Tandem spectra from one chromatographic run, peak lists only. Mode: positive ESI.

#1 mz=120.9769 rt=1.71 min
- 79.0169 (53.2)
- 84.9592 (56.2)
- 90.9138 (12.2)
- 101.8543 (18.6)
- 102.0165 (23.5)
- 102.9695 (100.0)
- 103.0140 (17.2)

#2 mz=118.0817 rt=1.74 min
- 116.9648 (19.2)
- 117.0658 (28.5)
- 118.0867 (100.0)

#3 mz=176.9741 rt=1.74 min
- 88.9308 (21.7)
- 115.9717 (38.3)
- 154.9690 (5.0)
- 157.9996 (100.0)
- 158.9568 (28.8)
- 159.9674 (17.9)
- 160.1068 (29.6)

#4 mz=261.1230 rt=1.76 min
- 144.9733 (100.0)

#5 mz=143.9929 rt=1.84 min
- 84.9572 (100.0)
- 98.9533 (72.7)
- 99.0031 (43.4)
- 120.0231 (68.6)
- 120.9828 (53.1)
- 121.0976 (13.3)
- 127.0087 (51.0)
- 138.9937 (56.0)

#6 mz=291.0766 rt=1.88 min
- 97.0621 (7.7)
- 123.0434 (79.4)
- 124.0486 (33.6)
- 135.0569 (24.9)
- 139.0378 (100.0)
- 139.1330 (5.4)
- 140.0595 (7.4)
- 163.0733 (16.2)
- 165.0559 (71.4)
- 169.0522 (31.3)
- 175.0992 (11.1)
- 181.0488 (43.8)
- 185.9032 (41.1)
- 205.0849 (23.9)
- 249.0023 (29.6)
- 272.9413 (40.1)
- 273.0754 (28.9)

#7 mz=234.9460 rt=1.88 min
- 173.9284 (95.8)
- 216.1339 (88.9)
- 229.9984 (100.0)

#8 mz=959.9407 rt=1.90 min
- 337.2101 (39.9)
- 431.0944 (44.9)
- 433.1099 (41.0)
- 468.5700 (38.8)
- 529.0545 (30.9)
- 612.7766 (44.4)
- 647.2198 (47.7)
- 656.6556 (38.2)
- 713.9609 (37.1)
- 727.7056 (32.6)
- 730.8191 (31.5)
- 747.1840 (35.4)
- 749.2507 (54.5)
- 754.0906 (35.4)
- 805.9680 (41.0)
- 834.6269 (33.7)
- 867.8740 (31.5)
- 901.5390 (37.6)
- 901.9170 (40.5)
- 902.6690 (31.5)
- 922.0056 (52.2)
- 958.0146 (100.0)

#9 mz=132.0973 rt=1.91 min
- 86.0937 (38.3)
- 97.0259 (43.6)
- 113.9608 (24.1)
- 113.9959 (26.2)
- 132.1012 (100.0)

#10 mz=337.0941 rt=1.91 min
- 196.9560 (12.0)
- 294.9690 (16.0)
- 317.1718 (7.2)
- 317.3167 (11.4)
- 335.1660 (100.0)

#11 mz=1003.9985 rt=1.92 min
- 84.0788 (20.0)
- 204.2050 (3.1)
- 331.8073 (3.1)
- 405.0488 (12.5)
- 436.3864 (11.6)
- 462.9641 (3.1)
- 536.1104 (8.2)
- 575.3586 (15.2)
- 661.7205 (12.3)
- 750.7689 (5.1)
- 761.7329 (8.2)
- 794.8770 (12.0)
- 837.0482 (3.3)
- 854.6962 (9.9)
- 873.6208 (8.6)
- 901.9877 (7.2)
- 944.0034 (100.0)
- 945.0074 (33.9)
- 945.0572 (15.6)
- 945.2172 (21.1)
- 946.0178 (5.0)
- 968.6118 (8.6)

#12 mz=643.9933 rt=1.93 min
- 178.0580 (48.7)
- 223.0960 (18.8)
- 324.3030 (80.4)
- 357.1484 (79.5)
- 393.8153 (74.4)
- 399.3568 (34.2)
- 407.8022 (78.7)
- 429.9468 (41.0)
- 453.8882 (37.6)
- 466.1395 (16.2)
- 466.5306 (23.1)
- 469.3115 (100.0)
- 473.7569 (17.9)
- 494.9156 (50.4)
- 523.0753 (69.2)
- 533.5057 (18.8)
- 560.7681 (44.4)
- 596.1790 (72.6)
- 634.5247 (29.9)
- 640.4785 (15.4)

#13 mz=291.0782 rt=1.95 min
- 123.0427 (44.8)
- 123.0741 (15.1)
- 139.0388 (100.0)
- 140.0441 (13.8)
- 163.0386 (7.6)
- 165.0540 (59.1)
- 166.0548 (16.2)
- 179.0807 (20.1)
- 205.0311 (7.1)
- 254.9126 (16.4)

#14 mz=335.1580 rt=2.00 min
- 125.0913 (67.8)
- 151.0962 (52.1)
- 188.0778 (100.0)
- 223.0877 (43.8)
- 296.9165 (66.9)
- 307.1415 (70.3)
- 308.9065 (68.6)
- 311.8038 (14.9)
- 319.2862 (40.5)
- 321.0972 (60.3)
- 326.9467 (47.1)
- 333.2070 (49.6)

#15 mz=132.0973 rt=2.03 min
- 86.0922 (100.0)
- 118.9646 (18.5)

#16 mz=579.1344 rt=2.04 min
- 151.0380 (48.0)
- 163.0366 (41.5)
- 241.0471 (26.6)
- 251.0428 (32.3)
- 257.0501 (32.7)
- 259.0597 (26.2)
- 271.0580 (29.0)
- 283.0582 (23.8)
- 287.0579 (27.4)
- 289.0669 (100.0)
- 316.8534 (39.5)
- 337.9794 (36.7)
- 370.8721 (44.8)
- 393.1035 (23.8)
- 410.0918 (35.9)
- 419.0814 (29.0)
- 427.0968 (93.9)
- 430.0029 (23.0)
- 454.4655 (29.0)
- 471.3293 (30.2)
- 545.4844 (24.6)
- 575.3024 (31.4)

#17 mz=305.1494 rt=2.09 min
- 79.0574 (23.6)
- 137.0597 (100.0)
- 138.1244 (18.7)
- 157.0304 (4.9)
- 209.0574 (21.1)
- 268.9169 (21.4)
- 274.0819 (32.5)
- 277.0862 (38.2)
- 289.1588 (21.4)
- 296.0631 (25.5)
- 296.9310 (19.2)

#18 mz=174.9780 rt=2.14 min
- 115.0391 (100.0)
- 139.1176 (61.4)
- 143.9762 (55.0)
- 148.0238 (54.1)
- 156.9722 (22.0)
- 156.9856 (37.6)

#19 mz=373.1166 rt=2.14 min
- 187.0761 (45.3)
- 193.0679 (55.3)
- 204.9361 (43.7)
- 225.0881 (56.9)
- 241.1802 (40.9)
- 256.8723 (55.8)
- 272.8908 (15.5)
- 276.8546 (13.3)
- 290.0930 (29.8)
- 326.9190 (60.8)
- 331.2068 (35.4)
- 354.1048 (42.0)
- 354.8813 (40.9)
- 357.2111 (51.9)
- 358.2152 (100.0)
- 371.1807 (19.9)
- 371.2393 (50.3)

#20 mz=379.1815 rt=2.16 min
- 102.0628 (34.2)
- 147.0137 (11.6)
- 199.1249 (80.6)
- 226.9334 (56.8)
- 227.9318 (33.5)
- 251.0855 (68.4)
- 259.9264 (57.4)
- 265.0231 (89.0)
- 295.1949 (45.8)
- 318.2283 (100.0)
- 336.9122 (20.0)
- 362.0891 (46.5)
- 362.8501 (46.5)
- 376.8874 (31.6)

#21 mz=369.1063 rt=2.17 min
- 147.0669 (100.0)
- 237.0266 (60.9)
- 301.8884 (55.7)
- 314.8772 (37.6)
- 320.9949 (85.7)
- 325.0552 (64.6)
- 334.1315 (35.3)
- 350.9034 (62.4)
- 351.2301 (39.1)
- 353.0859 (32.3)
- 353.1188 (39.1)
- 367.1724 (48.1)

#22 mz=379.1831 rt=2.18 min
- 185.0729 (13.1)
- 199.1325 (36.2)
- 215.1384 (11.3)
- 233.1136 (12.2)
- 289.0673 (11.9)
- 296.1880 (9.8)
- 298.9146 (5.3)
- 302.8878 (8.5)
- 307.1470 (8.3)
- 318.2308 (100.0)
- 318.8242 (8.7)
- 319.2369 (41.8)
- 332.8911 (9.0)
- 336.0844 (14.2)
- 336.1924 (11.6)
- 340.9281 (11.3)
- 348.0141 (16.0)
- 354.8816 (13.0)
- 361.1462 (7.4)
- 376.4363 (8.3)
- 376.9160 (11.2)
- 377.3080 (5.5)

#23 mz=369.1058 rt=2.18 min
- 117.0933 (80.1)
- 217.1419 (74.1)
- 253.8288 (65.5)
- 253.8919 (19.0)
- 260.2200 (21.5)
- 298.7908 (15.5)
- 351.2458 (100.0)
- 351.8943 (47.4)
- 354.0930 (54.3)
- 367.1344 (49.1)
- 367.2711 (20.7)

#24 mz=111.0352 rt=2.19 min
- 87.5030 (31.0)
- 90.5243 (67.8)
- 91.4267 (14.3)
- 98.5823 (3.6)
- 99.0125 (19.4)
- 99.5305 (100.0)
- 100.4660 (4.9)

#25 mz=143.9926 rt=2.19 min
- 83.0200 (19.0)
- 84.9593 (100.0)
- 85.0402 (24.6)
- 115.9657 (27.9)
- 120.0221 (33.8)
- 122.0185 (13.4)
- 126.9971 (29.4)
- 135.0182 (5.6)

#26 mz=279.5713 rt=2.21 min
- 84.9596 (14.6)
- 115.0375 (16.5)
- 149.0333 (21.9)
- 152.0463 (16.6)
- 158.9946 (15.7)
- 165.0524 (16.1)
- 168.0405 (18.3)
- 170.0565 (27.1)
- 170.9998 (16.8)
- 171.0565 (14.8)
- 185.0812 (50.3)
- 195.0112 (27.5)
- 200.0492 (17.2)
- 213.0023 (14.8)
- 221.9218 (19.9)
- 259.0648 (100.0)
- 261.0298 (22.4)
- 262.8022 (20.3)
- 263.0915 (15.4)
- 268.0674 (60.4)
- 276.0248 (20.3)
- 277.0736 (54.1)

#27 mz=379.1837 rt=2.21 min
- 125.0617 (15.8)
- 178.0403 (15.1)
- 199.1312 (52.7)
- 223.1055 (12.4)
- 265.0159 (7.2)
- 274.8875 (6.9)
- 277.0938 (7.3)
- 317.0412 (7.4)
- 317.2283 (10.3)
- 318.2291 (100.0)
- 319.2251 (22.4)
- 340.8646 (9.2)
- 341.2392 (9.6)
- 345.0814 (7.0)
- 349.8695 (11.6)
- 359.2463 (3.2)
- 360.2217 (10.4)

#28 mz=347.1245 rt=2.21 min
- 107.0473 (4.9)
- 153.0498 (12.3)
- 154.0671 (6.7)
- 155.0139 (6.2)
- 170.0581 (6.2)
- 185.0791 (100.0)
- 186.0824 (15.3)
- 186.1155 (3.9)
- 243.0178 (6.2)
- 248.8728 (3.6)
- 281.0880 (9.3)
- 311.2437 (3.8)
- 313.1996 (6.4)
- 320.0906 (4.4)
- 331.2169 (6.4)
- 345.1595 (4.3)

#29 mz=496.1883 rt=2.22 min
- 115.0362 (28.1)
- 153.0546 (26.0)
- 185.0789 (100.0)
- 186.0863 (15.6)
- 187.0867 (16.3)
- 194.0548 (21.3)
- 204.0752 (16.5)
- 223.0491 (16.3)
- 227.0905 (18.0)
- 228.0910 (17.0)
- 252.0985 (16.1)
- 263.0912 (24.6)
- 268.0671 (17.2)
- 281.1015 (26.7)
- 299.1082 (33.8)
- 311.1182 (18.9)
- 317.1232 (36.7)
- 325.0841 (15.6)
- 347.1536 (15.9)
- 446.0997 (16.6)
- 450.4714 (19.1)
- 493.1642 (18.9)

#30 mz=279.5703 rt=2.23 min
- 97.0289 (16.6)
- 98.9745 (22.8)
- 149.0209 (20.3)
- 153.0209 (13.5)
- 167.0010 (13.6)
- 169.0470 (15.3)
- 170.0563 (28.7)
- 182.9838 (12.9)
- 185.0817 (100.0)
- 197.0280 (12.7)
- 201.0130 (16.6)
- 202.0527 (18.3)
- 207.0679 (15.5)
- 214.0450 (13.6)
- 217.0461 (18.1)
- 223.0545 (44.5)
- 225.9571 (13.0)
- 227.0887 (12.9)
- 259.0742 (38.6)
- 261.0345 (17.8)
- 268.0689 (25.6)
- 277.0735 (55.0)

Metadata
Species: Homo sapiens
Mass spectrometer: maXis
Study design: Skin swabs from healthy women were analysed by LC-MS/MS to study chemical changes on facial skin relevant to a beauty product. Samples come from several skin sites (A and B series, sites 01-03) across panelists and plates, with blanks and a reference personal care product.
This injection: extract: ethanol-water 1:1; method: C18 reverse phase, ESI positive, maXis; material: facial skin swab; clinical group: healthy
Study: Shiseido skin samples
